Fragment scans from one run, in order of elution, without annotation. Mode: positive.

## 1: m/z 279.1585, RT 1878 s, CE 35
149.0276:23 166.9664:7 204.7839:100 221.1529:2 222.9235:2 232.8466:2 237.2433:3 237.8910:4 243.2630:3 261.0826:10

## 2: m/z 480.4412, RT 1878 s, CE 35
305.1009:34 352.0520:25 380.9416:43 388.4622:31 420.7917:61 435.7090:23 439.1635:21 440.8801:100 445.5004:42 454.7499:25 457.4885:17 462.3233:38 471.8765:71

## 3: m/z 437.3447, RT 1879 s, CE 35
305.6998:3 330.9682:5 339.2718:3 344.0385:3 384.0760:6 391.1730:37 392.0469:100 418.9555:5 421.3642:2

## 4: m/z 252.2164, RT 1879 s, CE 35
133.0454:2 151.0011:7 182.0840:3 207.0162:100 211.0068:19 228.7872:9 233.9923:26 235.0472:6

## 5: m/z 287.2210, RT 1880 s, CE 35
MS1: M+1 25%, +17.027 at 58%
110.9388:27 122.8946:9 124.8733:38 163.2010:14 174.9382:66 188.8311:26 199.1072:74 213.0168:11 217.1996:9 222.9139:10 225.1770:58 231.2540:26 242.2144:10 243.0761:13 246.0953:14 269.2259:100 270.2070:14 278.0917:9

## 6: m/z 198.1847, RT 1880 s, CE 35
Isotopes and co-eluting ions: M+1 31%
68.9429:50 72.0196:19 78.9210:21 80.9861:63 82.9762:100 85.9569:20 93.0045:52 95.0389:50 97.0034:92 99.9342:39 107.0738:58 110.9974:40 113.9833:35 121.0561:65 125.0761:22 128.0912:31 135.0368:19 180.0189:23

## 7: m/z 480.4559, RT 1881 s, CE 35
300.1562:75 312.1348:100 355.3277:59 384.0189:46 425.6537:27 439.2228:31 452.7359:36 457.1601:65 459.2598:55 460.8228:38 462.4870:25

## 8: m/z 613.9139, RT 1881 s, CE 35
267.2708:51 268.1741:71 499.9882:41 520.9944:69 545.8260:34 558.5002:27 570.7346:70 578.1389:100 595.1776:93

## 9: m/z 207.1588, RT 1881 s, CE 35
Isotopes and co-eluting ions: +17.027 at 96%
89.0117:21 132.9028:52 145.0264:33 151.0566:100 161.0890:2 165.9921:3 189.0292:12

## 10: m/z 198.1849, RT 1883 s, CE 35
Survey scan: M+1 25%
68.8978:50 71.0211:20 78.9840:22 80.9440:57 83.0147:89 92.9085:42 94.9857:53 96.9247:100 99.9799:32 106.9882:78 111.0995:27 114.1042:38 120.9957:70 125.0891:25 128.1154:25 135.0727:19 163.2092:19 180.0999:32

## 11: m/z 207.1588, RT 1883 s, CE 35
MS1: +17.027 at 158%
88.9576:20 133.0204:51 136.8807:3 145.1058:30 151.0733:100 165.9788:2 189.0407:9 190.0778:2

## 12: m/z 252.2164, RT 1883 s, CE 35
151.0343:3 171.9160:2 207.1049:100 210.2610:5 210.9626:18 228.8635:6 234.0608:19 234.9256:5

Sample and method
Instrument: LTQ-FT (Thermo Fisher Scientific)
Run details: a blank or control run
Study: LC-MS analysis of parsley
